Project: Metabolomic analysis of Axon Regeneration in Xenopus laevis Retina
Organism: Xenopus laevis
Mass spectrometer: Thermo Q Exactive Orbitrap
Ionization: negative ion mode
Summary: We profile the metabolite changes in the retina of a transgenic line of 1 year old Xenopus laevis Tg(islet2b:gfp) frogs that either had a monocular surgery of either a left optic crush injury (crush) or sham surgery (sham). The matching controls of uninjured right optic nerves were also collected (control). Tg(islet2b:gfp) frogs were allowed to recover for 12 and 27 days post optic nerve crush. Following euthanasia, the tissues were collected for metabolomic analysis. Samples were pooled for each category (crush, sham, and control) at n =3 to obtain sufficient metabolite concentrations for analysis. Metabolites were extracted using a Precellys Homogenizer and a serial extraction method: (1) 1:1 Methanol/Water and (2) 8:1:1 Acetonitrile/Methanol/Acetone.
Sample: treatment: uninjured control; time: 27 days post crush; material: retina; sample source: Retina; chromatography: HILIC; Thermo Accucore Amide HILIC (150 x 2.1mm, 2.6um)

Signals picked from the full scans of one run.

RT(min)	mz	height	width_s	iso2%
5.53	228.903	5.1e3	6	-
5.53	174.955	4.9e3	3	-
5.53	137.008	4.7e3	3	-
5.53	127.000	4.4e3	3	-
5.53	150.886	4.1e3	10	-
5.53	258.916	4.0e3	12	-
5.53	152.883	3.6e3	7	-
5.53	204.944	3.2e3	15	-
5.54	170.870	1.4e4	3	-
5.54	94.924	5.6e3	12	-
5.54	248.887	3.9e3	4	-
5.54	146.938	3.6e3	17	-
5.60	134.864	5.1e3	4	-
5.63	240.929	3.3e3	15	-
5.63	296.890	2.6e3	9	-
5.65	102.956	1.8e4	5	-
5.65	160.841	1.8e4	4	-
5.65	238.931	8.2e3	7	-
5.65	316.948	7.8e3	8	-
5.65	92.006	6.1e3	5	-
5.65	306.919	4.2e3	6	-
5.67	180.972	3.3e4	4	-
5.77	162.838	2.1e4	3	-
5.79	160.841	2.6e4	4	-
5.79	306.919	7.6e3	7	-
5.79	137.008	7.2e3	4	-
5.79	134.864	4.5e3	6	-
5.79	442.894	2.4e3	7	-
5.79	398.951	2.2e3	7	-
5.80	374.907	6.0e3	7	-
5.80	174.955	3.8e3	7	-
5.80	230.900	3.6e3	7	-
5.80	160.915	3.5e3	10	-
5.80	146.938	2.4e3	4	-
5.82	248.960	5.1e4	6	-
5.82	162.838	4.0e4	6	-
5.82	316.948	1.9e4	6	-
5.82	170.943	1.9e4	6	-
5.82	102.956	1.8e4	5	-
5.82	238.931	1.7e4	6	-
5.82	190.928	1.5e4	5	-
5.82	164.835	1.3e4	7	-
5.82	170.870	1.1e4	7	-
5.82	384.936	9.9e3	7	-
5.82	127.000	9.9e3	7	-
5.82	128.958	8.9e3	7	-
5.82	132.867	8.3e3	5	-
5.82	105.018	8.0e3	6	-
5.82	104.953	8.0e3	3	-
5.82	258.916	7.3e3	7	-
5.82	172.940	7.3e3	6	-
5.82	189.931	7.0e3	5	-
5.82	172.867	6.0e3	7	-
5.82	228.903	5.9e3	7	-
5.82	262.976	5.8e3	8	-
5.82	240.929	5.3e3	8	-
5.82	330.964	4.9e3	8	-
5.82	264.935	4.6e3	9	-
5.82	296.890	4.2e3	8	-
5.82	194.988	4.2e3	7	-
5.82	196.946	4.1e3	8	-
5.82	326.903	3.8e3	5	-
5.82	134.865	3.1e3	8	-
5.82	129.975	3.1e3	7	-
5.82	452.923	2.9e3	7	-
5.82	332.922	2.7e3	8	-
5.82	204.944	2.7e3	4	-
5.82	257.919	2.7e3	6	-
5.82	158.846	2.7e3	4	-
5.82	242.943	2.6e3	4	-
5.82	308.916	2.6e3	12	-
5.82	520.910	2.6e3	6	-
5.82	119.034	2.4e3	5	-
5.84	80.974	1.5e4	4	-
5.84	92.006	4.9e3	6	-
5.94	180.972	4.0e4	5	-
5.94	80.974	1.1e4	5	-
5.94	102.956	1.1e4	4	-
5.94	172.087	1.1e4	4	-
5.94	170.943	1.1e4	4	-
5.94	316.948	1.0e4	5	-
5.94	238.931	1.0e4	4	-
5.94	228.903	3.7e3	3	-
5.94	296.890	3.1e3	6	-
5.96	248.960	2.3e4	5	-
5.96	162.838	1.0e4	3	-
5.96	127.000	4.4e3	4	-
5.96	128.958	4.1e3	5	-
5.96	374.907	3.6e3	4	-
5.96	174.955	3.5e3	6	-
6.03	102.956	4.8e3	7	-
6.08	160.841	4.1e4	4	-
6.08	162.838	3.6e4	4	-
6.08	80.974	3.4e4	5	-
6.08	248.960	3.0e4	6	-
6.08	102.956	2.3e4	4	-
6.08	170.943	1.7e4	4	-
6.08	238.931	1.4e4	6	-
6.08	190.928	1.3e4	4	-
6.08	316.948	1.2e4	6	-
